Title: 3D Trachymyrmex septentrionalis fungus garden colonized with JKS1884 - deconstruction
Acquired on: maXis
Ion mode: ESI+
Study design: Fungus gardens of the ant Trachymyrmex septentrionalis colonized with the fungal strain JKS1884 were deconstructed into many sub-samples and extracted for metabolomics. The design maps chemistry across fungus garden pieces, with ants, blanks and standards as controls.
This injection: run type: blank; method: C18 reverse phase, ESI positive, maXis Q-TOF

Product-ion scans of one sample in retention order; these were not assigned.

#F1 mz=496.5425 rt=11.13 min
[217.2370, 12]|[240.2496, 10]|[242.2768, 13]|[268.2934, 11]|[282.2783, 13]|[282.3141, 69]|[283.3171, 20]|[284.3329, 24]|[285.3334, 11]|[300.3236, 999]|[301.3266, 211]|[302.3319, 18]|[328.3580, 12]|[381.7978, 15]|[494.5649, 279]|[496.5408, 23]

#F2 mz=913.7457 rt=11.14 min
[181.0504, 86]|[207.0997, 120]|[317.2085, 166]|[319.2191, 136]|[337.2311, 107]|[377.2640, 76]|[391.2864, 70]|[449.2868, 170]|[461.3610, 130]|[505.3495, 88]|[577.5155, 68]|[599.4987, 98]|[600.5114, 67]|[630.4707, 88]|[655.4932, 101]|[658.5206, 176]|[659.5137, 104]|[671.5214, 176]|[741.5938, 142]|[742.5984, 119]|[759.6069, 92]|[771.6152, 133]|[772.6179, 92]|[781.6107, 196]|[782.6047, 188]|[783.6108, 999]|[784.6115, 476]|[785.6182, 281]|[823.6390, 201]|[824.6384, 81]|[893.7194, 169]|[895.7385, 164]|[896.7368, 108]|[910.7260, 71]|[911.7314, 211]|[913.7469, 692]

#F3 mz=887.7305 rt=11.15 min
[153.1355, 47]|[295.1298, 68]|[319.2230, 124]|[337.2304, 48]|[377.2608, 45]|[391.2820, 97]|[450.2875, 64]|[461.3562, 46]|[471.3725, 45]|[491.3361, 58]|[501.3488, 80]|[502.3495, 105]|[551.4974, 87]|[573.3763, 89]|[573.4838, 143]|[574.4785, 74]|[589.4387, 63]|[615.4197, 58]|[629.4458, 49]|[645.5056, 106]|[646.5122, 54]|[715.5786, 65]|[745.5915, 74]|[753.5504, 52]|[756.5915, 75]|[757.5186, 63]|[757.5931, 999]|[758.5949, 637]|[759.5856, 125]|[759.6332, 64]|[797.6133, 106]|[867.7128, 50]|[869.7088, 68]|[870.7105, 89]|[885.7086, 58]|[887.7237, 354]

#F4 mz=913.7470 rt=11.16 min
[181.0494, 79]|[207.1024, 83]|[317.2112, 104]|[319.2194, 146]|[335.2207, 115]|[337.2366, 86]|[377.2663, 129]|[449.2865, 171]|[461.3586, 297]|[475.3000, 100]|[505.3517, 96]|[560.3984, 108]|[577.5065, 98]|[599.4935, 130]|[600.5013, 88]|[637.4820, 110]|[655.4916, 92]|[658.5123, 159]|[659.5155, 93]|[671.5233, 167]|[741.6079, 146]|[742.5992, 123]|[771.6070, 148]|[772.6121, 121]|[781.6101, 137]|[782.6045, 143]|[782.6290, 142]|[783.6114, 999]|[784.6233, 534]|[785.6213, 194]|[823.6395, 284]|[824.6350, 143]|[893.7161, 103]|[895.7375, 168]|[911.7282, 212]|[913.7490, 698]

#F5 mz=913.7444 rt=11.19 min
[181.0446, 96]|[207.0997, 113]|[317.2069, 106]|[319.2250, 183]|[335.2145, 93]|[337.2310, 74]|[377.2617, 84]|[449.2820, 120]|[461.3570, 207]|[462.3595, 92]|[475.3051, 139]|[506.3604, 95]|[577.5151, 103]|[599.4974, 185]|[600.5084, 85]|[615.4521, 78]|[655.4869, 90]|[658.5086, 195]|[659.5255, 98]|[671.5191, 195]|[672.5244, 128]|[741.5952, 216]|[742.6105, 102]|[759.6068, 76]|[771.6144, 175]|[782.6277, 151]|[783.6105, 999]|[784.6136, 450]|[785.6279, 118]|[823.6335, 313]|[824.6518, 234]|[893.7112, 152]|[895.7390, 182]|[910.7291, 78]|[911.7397, 270]|[913.7481, 561]

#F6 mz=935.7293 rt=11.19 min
[337.2382, 196]|[401.2657, 115]|[473.2888, 203]|[485.3595, 309]|[501.3546, 137]|[529.3474, 154]|[557.3806, 120]|[569.3825, 261]|[570.3833, 135]|[583.4007, 120]|[613.4376, 186]|[637.4822, 156]|[653.4824, 109]|[655.4863, 164]|[680.4992, 620]|[681.5013, 316]|[693.5054, 184]|[708.5177, 118]|[763.5881, 493]|[764.5857, 574]|[765.5952, 312]|[781.5960, 447]|[782.5928, 332]|[793.5945, 197]|[794.5969, 128]|[805.5981, 234]|[806.5950, 134]|[807.6178, 401]|[808.6473, 251]|[809.6301, 110]|[849.6556, 202]|[850.6611, 185]|[917.7308, 186]|[918.7319, 156]|[919.7271, 224]|[935.7328, 999]

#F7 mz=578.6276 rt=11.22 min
[95.0843, 19]|[114.0563, 22]|[215.2569, 23]|[227.2165, 19]|[234.1228, 22]|[267.2769, 34]|[268.3002, 20]|[270.2845, 18]|[270.3151, 95]|[271.3161, 22]|[272.3055, 25]|[282.3201, 58]|[283.3298, 24]|[284.3300, 28]|[285.3409, 32]|[295.3018, 40]|[296.3271, 60]|[298.3069, 23]|[300.2836, 18]|[300.3264, 487]|[301.3313, 66]|[310.3401, 22]|[312.3599, 58]|[313.3638, 21]|[322.3493, 21]|[324.3582, 34]|[326.3856, 56]|[327.3739, 22]|[328.3546, 22]|[338.3787, 29]|[352.3853, 27]|[356.3938, 18]|[466.4996, 21]|[562.6031, 26]|[576.6331, 140]|[578.6251, 999]

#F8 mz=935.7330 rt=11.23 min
[337.2334, 116]|[460.2783, 88]|[473.2863, 160]|[483.3416, 112]|[485.3572, 253]|[486.3662, 83]|[529.3502, 112]|[569.3788, 108]|[570.3874, 129]|[613.4454, 80]|[621.4838, 87]|[624.4370, 77]|[637.4786, 93]|[653.4818, 103]|[655.4952, 119]|[680.5002, 526]|[681.5009, 203]|[682.5118, 85]|[693.5032, 144]|[694.5178, 79]|[707.5227, 101]|[763.5887, 326]|[764.5914, 393]|[765.5981, 245]|[781.5959, 396]|[782.5967, 156]|[793.5994, 142]|[805.5893, 261]|[806.6030, 124]|[807.6061, 117]|[808.6496, 100]|[849.6622, 141]|[917.7187, 217]|[918.7366, 127]|[919.7401, 121]|[935.7333, 999]

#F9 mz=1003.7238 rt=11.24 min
[323.1957, 122]|[325.2119, 999]|[326.2099, 159]|[327.2305, 176]|[329.2487, 101]|[341.2037, 288]|[343.2184, 96]|[460.2771, 101]|[485.3536, 144]|[486.3730, 95]|[541.3411, 79]|[570.3635, 85]|[613.4458, 81]|[621.4904, 133]|[653.4771, 92]|[655.4858, 243]|[656.5100, 117]|[680.4967, 221]|[681.5063, 88]|[693.5149, 152]|[694.5095, 81]|[763.5807, 103]|[764.6068, 270]|[765.5776, 81]|[766.6002, 75]|[781.5862, 135]|[782.6184, 152]|[783.6229, 91]|[805.5951, 149]|[806.6008, 172]|[915.7578, 88]|[917.7323, 180]|[918.7253, 129]|[935.7339, 527]|[936.7388, 346]|[937.7273, 117]

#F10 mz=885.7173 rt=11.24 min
[147.1168, 62]|[207.1007, 153]|[317.2113, 82]|[318.2196, 52]|[335.2115, 76]|[377.2749, 92]|[391.2828, 96]|[449.2791, 50]|[463.2953, 62]|[492.3330, 59]|[501.3481, 152]|[502.3074, 56]|[533.3931, 103]|[546.3849, 66]|[551.4971, 122]|[573.3667, 68]|[573.4726, 52]|[589.4238, 70]|[615.4492, 50]|[629.4848, 54]|[643.4699, 54]|[645.5094, 50]|[673.5485, 50]|[687.5667, 57]|[745.5984, 66]|[755.5987, 80]|[757.5956, 999]|[758.5881, 309]|[759.5963, 110]|[759.6566, 73]|[795.6229, 70]|[796.6289, 102]|[798.6308, 81]|[867.6984, 70]|[868.6879, 74]|[885.7056, 143]

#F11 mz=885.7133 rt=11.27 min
[207.0940, 97]|[251.1261, 40]|[283.0168, 49]|[317.2066, 39]|[335.2277, 65]|[337.2348, 43]|[377.2678, 60]|[449.2851, 50]|[479.3664, 48]|[501.3557, 91]|[502.3478, 45]|[560.3818, 41]|[573.4825, 70]|[587.4011, 37]|[644.4867, 55]|[645.5089, 74]|[674.5505, 39]|[699.5272, 45]|[727.5895, 51]|[745.6130, 40]|[753.5475, 39]|[755.5870, 49]|[756.6305, 47]|[757.5936, 999]|[758.6004, 491]|[759.5856, 108]|[760.5748, 59]|[760.6205, 41]|[795.5979, 65]|[796.6055, 55]|[797.6268, 88]|[798.6447, 53]|[867.7029, 49]|[869.7388, 40]|[883.7103, 42]|[885.7184, 121]

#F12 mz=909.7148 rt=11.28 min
[240.0600, 110]|[317.2092, 203]|[335.2180, 376]|[336.2204, 116]|[377.2633, 121]|[449.2809, 154]|[461.3571, 402]|[462.3727, 119]|[473.2882, 109]|[485.3585, 328]|[545.3784, 102]|[577.5148, 156]|[597.4854, 138]|[599.4974, 112]|[611.4645, 142]|[629.4681, 234]|[635.4598, 119]|[653.4839, 163]|[656.4941, 413]|[657.5044, 247]|[669.5092, 233]|[739.5834, 167]|[740.5975, 252]|[741.6008, 114]|[769.5943, 347]|[770.5938, 225]|[783.6168, 584]|[784.6155, 108]|[821.6266, 999]|[822.6337, 562]|[823.6394, 469]|[824.6351, 217]|[891.7073, 490]|[892.7064, 417]|[893.7182, 264]|[909.7083, 936]

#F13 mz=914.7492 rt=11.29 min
[181.0504, 124]|[317.2050, 314]|[318.2131, 209]|[319.2125, 125]|[335.2190, 282]|[449.2929, 120]|[461.3569, 276]|[463.3031, 135]|[505.3637, 124]|[559.3932, 163]|[560.4027, 147]|[577.5162, 130]|[599.4982, 178]|[657.4987, 185]|[658.5095, 318]|[659.5078, 131]|[671.5269, 178]|[741.5976, 198]|[742.5970, 218]|[771.6184, 238]|[772.6186, 163]|[783.6115, 999]|[784.6184, 748]|[785.6207, 201]|[822.6360, 404]|[823.6386, 625]|[824.6443, 447]|[892.7073, 274]|[893.7151, 242]|[894.7250, 162]|[895.7467, 147]|[896.7542, 125]|[910.7136, 248]|[911.7308, 461]|[912.7290, 280]|[914.7531, 413]

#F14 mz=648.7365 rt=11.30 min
[160.1638, 17]|[195.0644, 28]|[272.2682, 18]|[310.3365, 33]|[323.3211, 18]|[324.3626, 17]|[327.3373, 18]|[328.3110, 23]|[328.3502, 34]|[329.3621, 16]|[339.3211, 17]|[340.3934, 59]|[450.2255, 16]|[646.7204, 49]|[648.7346, 999]

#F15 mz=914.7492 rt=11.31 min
[317.2102, 235]|[335.2190, 274]|[377.2640, 184]|[449.2834, 125]|[461.3569, 150]|[475.2982, 132]|[559.3911, 129]|[599.5062, 127]|[612.4610, 122]|[630.4697, 160]|[635.4682, 190]|[657.5154, 160]|[658.5109, 187]|[659.5123, 174]|[671.5117, 175]|[741.5938, 219]|[742.5982, 153]|[743.6069, 122]|[770.5898, 214]|[771.5994, 229]|[772.6131, 139]|[782.6404, 123]|[783.6111, 999]|[784.6113, 584]|[785.6182, 254]|[822.6357, 595]|[823.6337, 816]|[824.6447, 182]|[825.6579, 123]|[892.7062, 293]|[893.7124, 299]|[894.7174, 141]|[910.7184, 367]|[911.7241, 520]|[912.7254, 370]|[914.7476, 366]

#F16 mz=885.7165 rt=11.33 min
[151.0719, 52]|[195.0571, 63]|[207.1036, 87]|[239.2288, 46]|[304.1576, 52]|[335.2237, 132]|[349.2043, 45]|[364.1627, 49]|[371.3282, 43]|[391.2750, 51]|[417.2094, 48]|[447.3343, 51]|[448.2339, 46]|[449.2901, 66]|[479.3459, 47]|[501.3584, 47]|[501.3900, 54]|[551.4979, 74]|[571.4775, 52]|[573.3640, 76]|[645.4875, 61]|[746.5938, 57]|[753.5634, 53]|[754.5931, 62]|[755.6506, 47]|[756.5754, 47]|[757.5964, 999]|[758.6011, 490]|[759.6093, 150]|[760.6146, 58]|[781.5903, 91]|[782.5856, 45]|[795.6334, 60]|[797.6421, 50]|[829.7677, 55]|[844.7430, 45]

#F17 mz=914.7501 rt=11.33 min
[181.0471, 118]|[247.1325, 130]|[317.2063, 260]|[335.2208, 185]|[336.2223, 177]|[377.2646, 119]|[449.2849, 130]|[463.3615, 139]|[599.5010, 122]|[629.4713, 122]|[630.4811, 120]|[635.4615, 201]|[656.4981, 146]|[657.4990, 205]|[658.5064, 236]|[671.5149, 265]|[741.5983, 257]|[742.6001, 205]|[771.6058, 227]|[781.6290, 118]|[782.6365, 276]|[783.6096, 999]|[784.6127, 643]|[785.6094, 170]|[793.6351, 128]|[821.6199, 175]|[822.6301, 719]|[823.6419, 765]|[824.6399, 269]|[892.7009, 456]|[893.7180, 392]|[894.7135, 206]|[895.7336, 234]|[910.7157, 382]|[911.7316, 573]|[912.7260, 449]

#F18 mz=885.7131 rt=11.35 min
[121.0461, 53]|[135.1216, 49]|[141.1302, 61]|[230.1647, 49]|[267.0735, 49]|[304.1822, 51]|[305.1328, 49]|[377.1582, 61]|[377.2614, 114]|[436.2740, 57]|[493.2868, 61]|[499.3886, 70]|[501.3513, 141]|[564.6232, 61]|[573.3813, 56]|[573.4683, 69]|[573.4971, 128]|[576.5316, 56]|[589.4767, 51]|[603.4684, 54]|[644.4877, 80]|[645.4943, 54]|[685.4951, 60]|[699.5414, 76]|[715.5709, 78]|[754.5682, 63]|[757.5923, 999]|[758.5359, 49]|[758.5941, 550]|[759.6071, 132]|[781.5957, 55]|[782.5860, 70]|[797.6439, 54]|[848.0056, 51]|[865.6884, 57]|[883.6998, 90]

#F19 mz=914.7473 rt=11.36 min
[240.0711, 130]|[317.2066, 392]|[335.2176, 305]|[461.3604, 169]|[462.3602, 260]|[541.3865, 117]|[577.5267, 111]|[598.4863, 106]|[599.4985, 122]|[635.4684, 225]|[636.4603, 243]|[657.5011, 117]|[658.5127, 188]|[671.5132, 174]|[740.6028, 109]|[741.6049, 114]|[770.5927, 165]|[771.6047, 196]|[780.5772, 117]|[781.6069, 160]|[782.6304, 210]|[783.6106, 896]|[784.6145, 573]|[785.6245, 289]|[821.6265, 122]|[822.6307, 999]|[823.6271, 604]|[824.6364, 338]|[892.7103, 499]|[893.7267, 237]|[894.7086, 117]|[895.7347, 148]|[910.7120, 508]|[911.7224, 570]|[912.7306, 187]|[914.7501, 154]

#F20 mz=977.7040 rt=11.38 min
[233.0793, 94]|[247.1431, 86]|[301.2094, 614]|[302.2083, 88]|[325.2104, 999]|[326.2113, 101]|[336.2186, 138]|[339.1894, 274]|[341.1943, 82]|[359.2497, 105]|[375.2472, 135]|[399.2481, 80]|[461.3481, 97]|[486.3577, 112]|[629.4734, 149]|[630.4941, 122]|[637.4805, 207]|[653.4537, 154]|[653.4861, 159]|[654.4803, 95]|[656.4974, 80]|[670.5126, 115]|[739.5980, 91]|[740.5939, 151]|[741.5879, 116]|[770.6027, 93]|[783.6083, 171]|[810.6432, 85]|[821.6273, 539]|[822.6339, 333]|[891.6953, 232]|[892.7134, 204]|[893.7198, 112]|[909.7232, 468]|[910.7223, 609]|[911.7526, 109]

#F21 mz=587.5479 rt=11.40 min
[337.3770, 13]|[338.3710, 13]|[352.3941, 14]|[368.3554, 13]|[570.6093, 14]|[584.3016, 14]|[584.5968, 14]|[584.6307, 26]|[585.5731, 20]|[587.5474, 999]

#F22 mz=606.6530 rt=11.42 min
[112.1175, 15]|[126.1371, 17]|[184.0791, 13]|[267.2744, 57]|[268.2657, 22]|[282.2823, 24]|[284.3306, 44]|[296.3307, 68]|[297.3362, 18]|[298.3521, 15]|[300.3199, 18]|[310.3049, 44]|[323.3284, 63]|[328.3085, 14]|[328.3584, 87]|[338.3775, 15]|[340.3641, 26]|[352.3907, 39]|[353.3994, 19]|[356.3895, 31]|[357.3828, 15]|[362.2830, 15]|[370.3636, 32]|[378.1932, 16]|[395.4346, 13]|[590.6568, 52]|[591.6512, 19]|[604.6700, 46]|[606.6565, 999]

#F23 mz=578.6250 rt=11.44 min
[95.0909, 53]|[239.1961, 44]|[267.2751, 64]|[268.3015, 35]|[270.3135, 93]|[282.3108, 47]|[284.3311, 40]|[295.3018, 79]|[296.2947, 40]|[296.3328, 66]|[300.3265, 629]|[301.3304, 50]|[302.3386, 30]|[324.3173, 28]|[324.3594, 57]|[325.3755, 47]|[326.3755, 38]|[328.3485, 35]|[338.3693, 73]|[340.4016, 38]|[342.3346, 38]|[352.3858, 50]|[562.5885, 28]|[562.6387, 26]|[575.3632, 29]|[576.6306, 144]|[578.6316, 999]

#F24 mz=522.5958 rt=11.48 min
[95.0918, 27]|[183.1783, 29]|[239.1008, 29]|[239.2355, 53]|[240.2387, 61]|[242.2891, 24]|[267.2622, 55]|[268.2990, 107]|[269.2855, 20]|[270.3176, 46]|[284.3026, 20]|[296.2903, 34]|[296.3289, 77]|[300.3318, 24]|[310.3479, 33]|[328.3640, 21]|[329.1524, 32]|[342.7876, 22]|[352.3828, 22]|[356.3775, 38]|[370.4003, 27]|[477.4230, 23]|[520.5778, 158]|[522.5943, 999]

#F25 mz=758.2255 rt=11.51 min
[149.0430, 218]|[167.0564, 375]|[223.0658, 96]|[225.0445, 579]|[226.0434, 67]|[239.0941, 650]|[240.0912, 101]|[241.0870, 81]|[281.0545, 124]|[282.0538, 76]|[283.0606, 71]|[295.1016, 141]|[299.0609, 999]|[300.0621, 314]|[301.0544, 143]|[341.0202, 117]|[344.9406, 69]|[344.9690, 90]|[355.0671, 368]|[356.0713, 121]|[358.9821, 63]|[359.0291, 635]|[360.0316, 169]|[361.0228, 84]|[369.1156, 71]|[373.0827, 91]|[415.0381, 246]|[415.3004, 81]|[416.0331, 184]|[419.9890, 95]|[429.0903, 133]|[430.0742, 100]|[431.0953, 73]|[460.9577, 128]|[671.5172, 282]|[689.5532, 66]

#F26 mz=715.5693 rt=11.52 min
[184.0788, 42]|[236.1469, 60]|[328.3279, 59]|[379.3160, 55]|[433.2434, 55]|[433.3074, 999]|[434.3131, 197]|[435.3275, 44]|[437.1960, 56]|[461.2084, 58]|[469.3609, 44]|[565.4164, 41]|[697.5450, 59]

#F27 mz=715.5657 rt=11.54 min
[107.0808, 45]|[138.9555, 50]|[171.1142, 39]|[207.1788, 41]|[310.3565, 40]|[340.3541, 47]|[376.9178, 43]|[433.3097, 999]|[434.3085, 406]|[454.3855, 38]|[454.9200, 47]|[475.3216, 38]|[633.9107, 40]|[715.5675, 517]

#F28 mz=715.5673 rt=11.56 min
[292.2973, 39]|[310.3150, 60]|[377.3121, 44]|[394.3070, 33]|[415.2834, 47]|[433.3067, 999]|[434.3112, 278]|[435.3055, 54]|[451.3210, 41]|[647.5537, 45]|[715.5608, 188]

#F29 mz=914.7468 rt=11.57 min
[181.0453, 86]|[317.2086, 273]|[335.2181, 393]|[461.3584, 138]|[566.3973, 92]|[576.5114, 92]|[630.4789, 86]|[631.4893, 86]|[654.4677, 132]|[657.5045, 197]|[658.5042, 119]|[670.5169, 151]|[741.5925, 155]|[771.6060, 84]|[780.6144, 96]|[781.6288, 158]|[782.6080, 130]|[783.6201, 461]|[784.6054, 209]|[785.6382, 123]|[795.6236, 86]|[821.6378, 114]|[822.6241, 999]|[823.6325, 543]|[824.6459, 173]|[825.6633, 143]|[826.6640, 170]|[892.7188, 266]|[893.7067, 147]|[894.7224, 110]|[895.7318, 186]|[896.7426, 176]|[910.7140, 352]|[911.7236, 341]|[912.7228, 200]|[914.7474, 251]

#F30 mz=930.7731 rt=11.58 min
[147.1243, 62]|[231.2083, 103]|[247.1300, 97]|[261.2226, 96]|[262.2236, 76]|[263.2349, 114]|[277.2175, 150]|[317.2113, 98]|[325.2168, 101]|[335.2169, 269]|[339.1830, 131]|[525.3557, 90]|[525.3882, 61]|[531.3784, 63]|[565.3828, 67]|[575.5023, 76]|[597.4778, 111]|[599.5014, 252]|[601.5191, 203]|[613.4673, 93]|[614.4761, 95]|[625.4333, 69]|[653.4718, 283]|[655.4908, 103]|[682.5203, 250]|[695.5159, 253]|[751.5931, 67]|[765.5978, 105]|[766.6225, 143]|[795.5980, 136]|[797.6405, 63]|[805.6179, 242]|[806.6403, 269]|[823.6304, 87]|[847.6483, 999]|[917.7304, 240]

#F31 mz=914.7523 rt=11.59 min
[317.2112, 175]|[335.2163, 397]|[336.2178, 185]|[449.2804, 209]|[461.3566, 205]|[489.3992, 178]|[501.3605, 155]|[576.5099, 135]|[601.5178, 131]|[629.4568, 156]|[637.4752, 126]|[657.5093, 174]|[658.5079, 132]|[669.5152, 126]|[741.5834, 214]|[769.6101, 131]|[770.5891, 146]|[781.6310, 142]|[782.6025, 255]|[783.6171, 781]|[784.6099, 511]|[785.6284, 145]|[821.6232, 318]|[822.6296, 999]|[823.6330, 647]|[824.6435, 154]|[825.6503, 293]|[826.6591, 187]|[892.7175, 335]|[893.7028, 271]|[894.7329, 168]|[895.7375, 228]|[896.7377, 160]|[910.7142, 521]|[911.7203, 338]|[914.7506, 252]

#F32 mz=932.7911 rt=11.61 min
[247.1292, 53]|[277.2164, 55]|[317.2098, 157]|[335.2169, 329]|[485.3593, 75]|[487.3727, 72]|[565.3818, 54]|[567.3992, 73]|[601.5220, 111]|[613.4842, 63]|[623.4979, 81]|[635.4669, 84]|[637.4781, 79]|[653.4743, 171]|[654.4697, 62]|[655.4883, 104]|[656.4899, 55]|[682.5112, 199]|[683.5129, 91]|[695.5223, 115]|[709.5314, 59]|[751.5815, 59]|[765.6019, 140]|[766.6067, 145]|[783.6205, 52]|[795.6043, 143]|[805.6151, 112]|[806.6360, 200]|[817.6376, 58]|[819.6403, 53]|[835.6411, 52]|[847.6429, 999]|[848.6457, 339]|[849.6575, 50]|[917.7237, 459]|[918.7250, 156]

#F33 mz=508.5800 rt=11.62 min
[256.3017, 27]|[257.3043, 7]|[272.2887, 5]|[284.3319, 19]|[285.3309, 7]|[338.3765, 8]|[356.3859, 113]|[357.3929, 18]|[506.5663, 15]|[508.5802, 999]

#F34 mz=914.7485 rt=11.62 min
[109.1039, 122]|[207.1011, 157]|[247.1295, 124]|[317.2055, 249]|[335.2210, 446]|[449.2784, 128]|[462.3585, 117]|[527.3755, 162]|[541.3853, 133]|[576.5109, 131]|[630.4856, 143]|[654.4670, 127]|[656.4915, 154]|[670.5113, 174]|[671.5339, 160]|[698.5384, 192]|[742.6119, 177]|[780.6232, 199]|[781.6290, 191]|[782.6174, 481]|[783.6104, 999]|[784.6127, 534]|[785.6171, 319]|[822.6307, 627]|[823.6429, 381]|[825.6552, 457]|[826.6695, 238]|[892.7037, 297]|[893.7081, 194]|[894.7192, 153]|[895.7475, 254]|[896.7482, 119]|[897.7219, 132]|[910.7161, 392]|[911.7227, 358]|[914.7539, 376]

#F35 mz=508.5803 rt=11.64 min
[256.2993, 28]|[257.2977, 5]|[284.3308, 27]|[285.3333, 7]|[338.3773, 10]|[356.3872, 136]|[357.3876, 22]|[506.5597, 10]|[508.5800, 999]

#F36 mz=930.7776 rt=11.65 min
[139.1155, 83]|[179.1415, 110]|[259.2087, 104]|[263.2371, 192]|[265.2502, 106]|[277.2190, 122]|[317.2086, 111]|[335.2189, 176]|[487.3707, 158]|[527.4009, 89]|[599.4926, 97]|[601.5233, 243]|[602.5292, 189]|[613.4793, 163]|[615.4702, 108]|[623.5012, 84]|[635.4594, 125]|[637.4684, 99]|[653.4608, 213]|[655.4846, 116]|[682.4996, 215]|[695.5250, 107]|[751.5797, 104]|[766.6135, 207]|[795.6337, 166]|[805.6234, 171]|[806.6364, 312]|[807.6154, 118]|[808.6162, 84]|[817.6223, 84]|[835.6585, 92]|[838.6413, 87]|[846.6299, 144]|[847.6390, 999]|[848.6238, 84]|[917.7158, 506]

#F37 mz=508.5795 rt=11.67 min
[254.2783, 6]|[256.2998, 24]|[257.3040, 6]|[284.3302, 26]|[285.3306, 7]|[338.3762, 11]|[356.3888, 125]|[357.3899, 25]|[506.5680, 10]|[508.5790, 999]

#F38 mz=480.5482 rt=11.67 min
[172.2092, 9]|[201.2337, 8]|[226.2498, 6]|[228.2688, 15]|[235.1241, 7]|[256.2957, 40]|[283.3229, 7]|[284.3251, 9]|[286.3354, 8]|[301.3265, 8]|[310.3430, 53]|[311.3476, 19]|[312.3615, 12]|[328.3573, 290]|[329.3619, 51]|[329.8049, 7]|[338.3785, 40]|[356.3835, 86]|[357.3907, 19]|[478.5431, 17]|[480.5471, 999]

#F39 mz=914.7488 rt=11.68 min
[95.0890, 52]|[207.1015, 50]|[317.2080, 71]|[319.2239, 56]|[335.2223, 93]|[391.2752, 59]|[461.3687, 80]|[502.3589, 53]|[575.4391, 58]|[598.4846, 60]|[599.4896, 52]|[601.5154, 66]|[630.4283, 50]|[630.4773, 58]|[657.5054, 80]|[670.4971, 112]|[671.5156, 62]|[726.5665, 68]|[780.6165, 83]|[781.6213, 387]|[782.6068, 528]|[783.6076, 999]|[784.6092, 340]|[785.6072, 112]|[797.6354, 53]|[822.6224, 101]|[825.6597, 251]|[826.6592, 175]|[827.6508, 74]|[895.7293, 81]|[896.7376, 144]|[897.7418, 83]|[910.7205, 109]|[911.7230, 122]|[912.7288, 56]|[914.7451, 261]

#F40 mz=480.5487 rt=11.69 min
[139.0331, 8]|[142.1581, 8]|[159.1527, 7]|[172.2215, 10]|[228.2692, 24]|[256.2961, 22]|[257.3010, 10]|[284.2729, 11]|[284.3334, 20]|[285.3274, 10]|[310.3465, 51]|[311.3501, 9]|[312.3555, 12]|[313.3674, 10]|[328.3561, 409]|[329.3615, 60]|[338.3452, 9]|[338.3777, 39]|[356.3861, 52]|[357.3905, 21]|[381.2020, 7]|[478.4791, 7]|[478.5343, 11]|[480.5477, 999]
